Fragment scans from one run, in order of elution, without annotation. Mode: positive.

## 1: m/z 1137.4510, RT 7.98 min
m/z 155.0340 <95.3%> 177.0884 <90.5%> 211.9880 <100.0%> 278.0128 <95.3%> 711.4638 <90.5%> 1051.1000 <100.0%> 1113.7310 <90.5%>

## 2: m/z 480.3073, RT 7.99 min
m/z 101.0624 <8.1%> 105.0303 <26.4%> 123.0405 <10.0%> 141.0699 <6.7%> 145.0984 <6.0%> 177.0884 <100.0%> 178.0916 <17.4%> 201.1089 <10.2%> 239.1462 <7.2%> 341.2677 <23.7%>

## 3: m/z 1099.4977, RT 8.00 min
m/z 105.0322 <15.9%> 177.0894 <100.0%> 178.0926 <17.6%> 183.0992 <10.9%> 377.1941 <77.5%> 577.2980 <38.5%> 578.3006 <13.1%> 777.4050 <20.5%> 778.4065 <11.7%> 977.5067 <9.8%>

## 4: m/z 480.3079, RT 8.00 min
m/z 105.0322 <13.4%> 123.0438 <5.2%> 177.0892 <100.0%> 178.0930 <11.3%> 341.2657 <12.2%>

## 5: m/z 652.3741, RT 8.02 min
m/z 105.0320 <17.2%> 177.0896 <100.0%> 178.0927 <12.0%> 313.2346 <40.3%> 314.2379 <12.1%> 337.1020 <46.6%> 338.1066 <10.8%> 377.1926 <65.5%> 378.1988 <14.8%> 635.3740 <11.2%>

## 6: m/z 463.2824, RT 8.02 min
m/z 105.0321 <26.7%> 106.0363 <4.2%> 129.0533 <7.6%> 141.1596 <4.1%> 177.0893 <100.0%> 178.0908 <9.5%> 269.2169 <8.8%> 290.0782 <4.8%> 341.2706 <13.6%> 342.2686 <5.1%>

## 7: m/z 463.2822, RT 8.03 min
m/z 105.0311 <14.3%> 123.0421 <4.9%> 129.0523 <7.4%> 177.0892 <100.0%> 178.0924 <14.7%> 269.2090 <5.6%> 341.2650 <11.6%>

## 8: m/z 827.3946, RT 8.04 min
m/z 365.1321 <15.4%> 485.2856 <100.0%> 486.2877 <40.6%> 487.2947 <4.7%>

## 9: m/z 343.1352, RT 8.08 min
m/z 105.0320 <42.0%> 106.0388 <7.2%> 163.0737 <100.0%> 164.0790 <13.2%> 175.1335 <5.8%> 205.0377 <5.3%> 249.0347 <7.0%> 267.1541 <4.3%> 341.2738 <7.9%>

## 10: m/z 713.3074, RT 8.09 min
m/z 177.0878 <78.2%> 227.1307 <40.2%> 261.1075 <47.1%> 317.1552 <36.8%> 337.1028 <48.3%> 365.1332 <70.1%> 366.1349 <72.4%> 377.1898 <100.0%> 399.1760 <36.8%> 457.2375 <44.8%>

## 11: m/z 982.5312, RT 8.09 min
m/z 175.1282 <62.8%> 183.1012 <62.8%> 283.2549 <81.4%> 284.2630 <90.7%> 402.2060 <76.8%> 423.1960 <86.1%> 434.2540 <62.8%> 563.3656 <95.4%> 641.3163 <100.0%> 763.4420 <65.1%>

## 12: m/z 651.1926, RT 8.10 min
m/z 233.1750 <4.4%> 293.1677 <4.8%> 308.1488 <5.0%> 337.0519 <5.0%> 337.1021 <100.0%> 338.1037 <26.8%> 339.1100 <7.2%> 387.7058 <5.4%> 418.0895 <5.0%> 648.4086 <4.6%>

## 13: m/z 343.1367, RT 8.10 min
m/z 105.0322 <49.0%> 106.0363 <11.3%> 163.0727 <100.0%> 164.0781 <18.8%> 189.8677 <6.9%> 199.0859 <6.9%> 221.1628 <9.6%> 240.2303 <6.9%> 307.1305 <7.8%> 327.1933 <6.3%>

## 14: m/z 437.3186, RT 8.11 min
m/z 109.0983 <100.0%> 118.0744 <61.9%> 135.1136 <61.9%> 149.0962 <69.0%> 149.1302 <59.5%> 155.0834 <59.5%> 187.1418 <81.0%> 249.1632 <78.6%> 420.3732 <83.4%> 421.3456 <90.5%>

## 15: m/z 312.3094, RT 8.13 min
m/z 91.0535 <10.6%> 105.0322 <22.9%> 149.0577 <100.0%> 149.0963 <10.2%> 167.0721 <10.6%> 175.9585 <9.8%> 177.0859 <15.5%> 269.9764 <10.2%> 279.6926 <11.8%> 300.7151 <13.1%>

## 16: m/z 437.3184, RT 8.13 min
m/z 109.0983 <66.7%> 169.0991 <94.9%> 187.1409 <64.1%> 221.1274 <74.4%> 252.8834 <79.5%> 265.1633 <64.1%> 325.2005 <66.7%> 419.3677 <74.4%> 421.3401 <100.0%> 435.3052 <69.2%>

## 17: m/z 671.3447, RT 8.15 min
m/z 101.0558 <43.6%> 125.0942 <64.5%> 166.0858 <41.9%> 177.0898 <100.0%> 227.1283 <69.3%> 365.1297 <56.4%> 383.2116 <45.2%> 401.2165 <83.9%> 469.3537 <51.6%> 483.3636 <80.7%>

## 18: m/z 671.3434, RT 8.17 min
m/z 105.0356 <53.5%> 157.0955 <53.5%> 163.0771 <60.5%> 177.0895 <100.0%> 203.1348 <62.8%> 260.1882 <60.5%> 323.2852 <55.8%> 329.2582 <58.1%> 340.2791 <60.5%> 467.3239 <55.8%>

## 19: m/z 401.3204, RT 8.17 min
m/z 115.0511 <33.8%> 133.1026 <32.5%> 141.1667 <32.5%> 212.1530 <31.2%> 264.1930 <31.2%> 291.2698 <97.4%> 383.3269 <36.4%> 384.0622 <39.0%> 399.2466 <49.4%> 399.3007 <100.0%>

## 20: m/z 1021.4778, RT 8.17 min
m/z 105.0308 <17.7%> 177.0884 <29.0%> 545.2321 <17.7%> 599.2797 <15.8%> 778.4012 <15.8%> 799.3881 <100.0%> 800.3825 <30.5%> 801.3903 <23.7%> 817.4038 <27.1%> 882.3802 <16.9%>

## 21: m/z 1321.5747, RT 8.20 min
m/z 177.0884 <93.0%> 377.1961 <86.0%> 378.1952 <44.5%> 599.2843 <32.1%> 799.3811 <46.0%> 999.4796 <40.0%> 1316.6801 <53.9%> 1317.6840 <100.0%> 1318.6786 <79.7%> 1319.6770 <50.6%>

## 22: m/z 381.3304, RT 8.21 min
m/z 105.0690 <74.6%> 128.0622 <74.6%> 129.0714 <47.6%> 131.0822 <77.8%> 141.1599 <68.2%> 145.0992 <100.0%> 159.1163 <71.4%> 201.1690 <71.4%> 213.1608 <58.7%> 256.2109 <61.9%>

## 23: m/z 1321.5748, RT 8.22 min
m/z 177.0893 <77.7%> 183.1015 <25.0%> 201.1096 <37.7%> 377.1937 <68.1%> 378.1979 <38.4%> 799.3869 <34.5%> 1316.6781 <38.6%> 1317.6848 <100.0%> 1318.6820 <89.2%> 1319.6913 <37.5%>

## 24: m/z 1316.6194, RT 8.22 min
m/z 105.0307 <20.3%> 111.0410 <14.0%> 177.0895 <100.0%> 178.0931 <14.7%> 201.1089 <25.0%> 255.1558 <12.4%> 377.1936 <92.6%> 378.1976 <20.9%> 577.2944 <12.8%> 745.3437 <10.5%>

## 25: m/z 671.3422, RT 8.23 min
m/z 177.0888 <100.0%> 227.1285 <77.6%> 275.0802 <44.8%> 365.1339 <53.4%> 413.2184 <62.1%> 625.5091 <53.4%> 652.4427 <55.1%> 669.3052 <69.0%> 669.3629 <46.6%> 669.4486 <65.5%>

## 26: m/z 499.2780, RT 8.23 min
m/z 105.0312 <44.6%> 106.0323 <46.4%> 141.1146 <75.0%> 177.0876 <100.0%> 178.0940 <50.0%> 287.1735 <42.9%> 415.2652 <55.3%> 481.3661 <46.4%> 483.5015 <42.9%> 497.3729 <48.2%>

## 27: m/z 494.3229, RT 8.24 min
m/z 105.0320 <19.5%> 123.0418 <7.2%> 129.0502 <11.5%> 177.0883 <100.0%> 178.0919 <26.4%> 205.1942 <7.2%> 283.2181 <9.7%> 355.2798 <20.3%> 450.8217 <8.0%> 477.3081 <8.0%>

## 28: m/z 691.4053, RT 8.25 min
m/z 151.1131 <50.0%> 209.0760 <63.0%> 211.0902 <55.6%> 227.1311 <70.4%> 263.2372 <61.1%> 337.0994 <48.1%> 365.1321 <92.6%> 397.2161 <96.3%> 415.2231 <100.0%> 689.4777 <48.1%>

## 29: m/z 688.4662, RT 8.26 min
m/z 125.0956 <24.2%> 227.1259 <98.8%> 397.2188 <76.6%> 398.2225 <23.4%> 415.2320 <76.6%> 483.3649 <92.2%> 484.3673 <27.3%> 653.4572 <100.0%> 654.4625 <37.5%> 685.3840 <31.6%>

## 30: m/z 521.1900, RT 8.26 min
m/z 105.0317 <54.0%> 117.0891 <38.1%> 175.1334 <41.2%> 177.0923 <31.8%> 191.0668 <31.8%> 231.1922 <39.7%> 262.1093 <34.9%> 311.2898 <87.3%> 338.1880 <34.9%> 519.3606 <100.0%>

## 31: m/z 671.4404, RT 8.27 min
m/z 125.0929 <15.7%> 227.1250 <81.6%> 397.2202 <100.0%> 398.2211 <27.3%> 415.2313 <62.5%> 416.2333 <34.1%> 483.3640 <60.1%> 637.4340 <14.0%> 653.4557 <65.5%> 654.4638 <35.2%>

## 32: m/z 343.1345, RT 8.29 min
m/z 105.0320 <58.3%> 129.9855 <7.7%> 163.0736 <100.0%> 164.0755 <13.7%> 171.0973 <6.2%> 175.9448 <6.8%> 189.0851 <6.5%> 242.2357 <7.1%> 249.1758 <6.5%> 299.3132 <11.0%>

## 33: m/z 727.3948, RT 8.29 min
m/z 130.0875 <6.8%> 173.1448 <6.8%> 223.1470 <7.4%> 230.1598 <7.4%> 335.7393 <8.0%> 337.1015 <27.5%> 365.1333 <100.0%> 366.1345 <24.9%> 367.1416 <8.3%> 420.2918 <7.1%>

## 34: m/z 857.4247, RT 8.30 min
m/z 105.0328 <75.8%> 177.0888 <100.0%> 178.0913 <54.9%> 313.2327 <57.1%> 345.1413 <57.1%> 545.2342 <56.0%> 599.2836 <53.8%> 737.4380 <83.5%> 745.3364 <51.6%> 746.3448 <51.6%>

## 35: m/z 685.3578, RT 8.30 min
m/z 97.1021 <53.3%> 105.0307 <60.0%> 111.0424 <55.6%> 133.0994 <53.3%> 169.0999 <57.8%> 283.2050 <57.8%> 327.7620 <55.6%> 341.2885 <68.9%> 368.1479 <100.0%> 468.2184 <57.8%>

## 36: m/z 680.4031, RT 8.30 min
m/z 105.0327 <6.3%> 177.0898 <18.6%> 337.1016 <52.2%> 338.1054 <9.2%> 341.2669 <13.9%> 365.1330 <100.0%> 366.1391 <26.3%> 377.1945 <6.8%> 541.3746 <6.6%> 663.4074 <6.2%>

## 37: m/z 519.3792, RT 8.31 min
m/z 105.0335 <24.1%> 177.0890 <100.0%> 178.0883 <27.8%> 214.1500 <24.7%> 377.1925 <24.1%> 510.8874 <44.4%> 511.3925 <35.8%> 516.2585 <25.3%> 517.2561 <35.8%> 519.3774 <25.3%>

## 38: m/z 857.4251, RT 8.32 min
m/z 101.0579 <36.1%> 105.0322 <51.2%> 177.0903 <100.0%> 337.1033 <64.0%> 365.1295 <37.2%> 481.2690 <53.5%> 499.3100 <36.1%> 583.3090 <37.2%> 668.3860 <38.4%> 745.3411 <58.1%>

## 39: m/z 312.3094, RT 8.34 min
m/z 98.9800 <18.7%> 105.0314 <48.3%> 136.0826 <17.8%> 149.0582 <100.0%> 165.0915 <17.0%> 175.1072 <17.8%> 187.1001 <16.1%> 242.2264 <18.7%> 255.0029 <19.5%> 277.1812 <24.6%>

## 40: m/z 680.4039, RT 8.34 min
m/z 105.0320 <20.0%> 177.0894 <97.5%> 337.1014 <54.8%> 341.2676 <55.7%> 342.2696 <21.6%> 365.1333 <100.0%> 366.1370 <29.1%> 377.1933 <34.6%> 378.1953 <17.9%> 541.3715 <15.8%>

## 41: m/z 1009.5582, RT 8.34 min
m/z 191.1081 <57.5%> 309.2806 <68.1%> 534.4299 <85.1%> 630.3463 <59.6%> 669.3350 <100.0%> 777.4661 <61.7%> 883.4854 <61.7%> 923.5249 <68.1%> 1005.6625 <91.5%> 1007.6619 <74.5%>

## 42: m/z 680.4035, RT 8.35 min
m/z 105.0318 <9.9%> 177.0895 <100.0%> 337.1017 <33.5%> 341.2658 <53.4%> 365.1338 <61.9%> 366.1377 <14.5%> 377.1929 <38.1%> 378.1967 <11.0%> 541.3703 <11.1%> 663.4035 <11.7%>

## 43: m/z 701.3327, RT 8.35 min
m/z 155.0092 <23.7%> 164.0764 <31.6%> 250.0743 <23.7%> 337.1015 <100.0%> 338.1016 <35.1%> 339.1114 <43.9%> 343.1522 <28.1%> 451.3625 <25.4%> 666.5162 <23.7%> 699.3891 <28.1%>

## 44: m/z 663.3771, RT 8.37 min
m/z 105.0319 <17.1%> 177.0892 <100.0%> 178.0906 <12.6%> 313.2751 <6.7%> 341.2645 <56.1%> 342.2681 <15.7%> 377.1923 <38.4%> 378.1959 <14.3%> 387.2397 <6.7%> 541.3750 <7.1%>

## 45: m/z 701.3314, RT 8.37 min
m/z 178.0902 <32.8%> 217.1016 <31.4%> 315.2816 <31.4%> 337.1019 <100.0%> 338.1013 <40.0%> 365.1225 <50.0%> 394.3305 <37.1%> 497.3838 <31.4%> 623.4622 <34.3%> 686.4399 <32.8%>

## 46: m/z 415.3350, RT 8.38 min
m/z 105.0682 <50.0%> 129.0579 <54.2%> 141.0882 <56.2%> 190.9845 <58.3%> 198.0999 <54.2%> 201.1082 <54.2%> 213.1649 <60.4%> 273.0180 <52.1%> 397.3389 <100.0%> 401.2108 <68.7%>

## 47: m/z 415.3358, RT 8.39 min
m/z 105.0376 <45.6%> 129.0488 <49.1%> 141.0864 <45.6%> 141.1148 <47.4%> 164.0790 <54.4%> 177.0870 <71.9%> 397.3436 <56.2%> 401.2107 <100.0%> 413.1903 <70.2%> 413.2971 <61.4%>

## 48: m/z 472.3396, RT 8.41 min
m/z 125.0577 <12.3%> 153.0533 <52.8%> 171.0631 <100.0%> 172.0674 <19.1%> 189.1078 <9.8%> 282.2723 <6.6%> 283.1868 <31.7%> 337.1050 <8.7%> 409.3471 <6.6%> 427.3033 <7.3%>

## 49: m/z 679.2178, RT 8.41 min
m/z 177.0895 <14.5%> 283.2516 <5.2%> 337.1020 <53.8%> 338.1028 <10.8%> 341.2682 <14.9%> 365.1329 <100.0%> 366.1371 <20.1%> 377.1923 <8.5%> 663.4095 <4.6%>

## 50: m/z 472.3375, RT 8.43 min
m/z 153.0534 <32.6%> 171.0637 <100.0%> 171.0996 <20.5%> 172.0651 <7.7%> 189.0702 <8.5%> 189.1098 <12.6%> 265.2541 <7.5%> 282.2678 <9.2%> 283.1872 <12.6%> 470.3960 <9.4%>

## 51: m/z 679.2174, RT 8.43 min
m/z 105.0309 <6.0%> 177.0883 <18.3%> 337.1013 <53.9%> 338.1041 <13.9%> 341.2654 <14.2%> 365.1332 <100.0%> 366.1376 <25.4%> 367.1401 <8.6%> 377.1965 <7.9%> 676.6010 <4.2%>

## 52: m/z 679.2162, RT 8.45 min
m/z 105.0324 <6.0%> 177.0882 <13.0%> 283.2592 <5.7%> 337.1024 <57.0%> 338.1041 <12.4%> 365.1337 <100.0%> 366.1347 <28.7%> 367.1411 <4.7%> 377.1931 <6.7%> 541.3680 <4.5%>

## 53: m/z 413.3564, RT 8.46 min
m/z 137.1330 <21.9%> 145.0987 <29.1%> 159.1137 <30.6%> 177.0891 <36.2%> 177.1277 <24.0%> 201.1570 <24.5%> 287.2745 <31.6%> 395.3633 <100.0%> 396.3662 <57.6%> 397.3734 <25.0%>

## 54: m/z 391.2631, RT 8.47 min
m/z 93.0326 <5.0%> 107.0839 <6.4%> 121.0262 <10.3%> 149.0213 <100.0%> 150.0257 <12.4%> 167.0336 <15.5%> 179.0876 <5.7%> 213.1578 <8.0%> 247.2371 <7.8%> 251.0417 <12.1%>

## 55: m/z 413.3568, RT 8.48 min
m/z 105.0681 <20.0%> 131.0840 <14.4%> 145.1016 <14.1%> 159.1155 <23.6%> 177.0885 <25.9%> 187.1417 <21.8%> 213.1596 <14.1%> 395.3647 <100.0%> 396.3710 <25.9%> 411.3554 <15.6%>

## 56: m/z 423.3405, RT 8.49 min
m/z 105.0673 <28.2%> 107.0853 <24.4%> 135.1142 <24.4%> 189.1629 <26.9%> 205.1932 <34.9%> 217.1904 <29.4%> 219.1714 <45.8%> 220.1802 <25.2%> 327.2653 <100.0%> 328.2721 <46.2%>

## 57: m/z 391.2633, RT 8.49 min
m/z 117.0699 <6.8%> 119.0791 <6.6%> 121.0264 <8.0%> 133.0981 <6.8%> 149.0210 <100.0%> 150.0243 <10.2%> 151.0280 <6.6%> 167.0326 <21.5%> 195.1185 <5.4%> 251.0450 <15.2%>

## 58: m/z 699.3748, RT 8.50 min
m/z 105.0306 <25.6%> 111.0415 <43.3%> 145.0961 <25.6%> 163.0718 <40.0%> 177.0891 <100.0%> 259.2080 <26.7%> 273.1678 <27.8%> 275.1991 <25.6%> 337.1098 <36.7%> 378.1899 <42.2%>

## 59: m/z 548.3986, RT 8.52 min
m/z 115.1109 <24.4%> 173.1505 <37.5%> 233.1701 <23.5%> 295.2242 <26.8%> 539.9153 <100.0%> 540.4149 <69.0%> 540.9091 <24.4%> 541.4170 <26.8%> 542.3864 <27.7%> 542.8860 <25.8%>

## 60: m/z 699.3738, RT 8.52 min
m/z 177.0891 <72.7%> 178.0894 <81.8%> 309.2746 <50.9%> 337.1018 <100.0%> 338.1115 <49.1%> 343.1509 <92.7%> 377.1980 <78.2%> 380.2534 <52.7%> 381.1060 <67.3%> 697.4306 <54.6%>

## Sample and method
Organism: Homo sapiens
Instrument: maXis
Material: skin swab
Project: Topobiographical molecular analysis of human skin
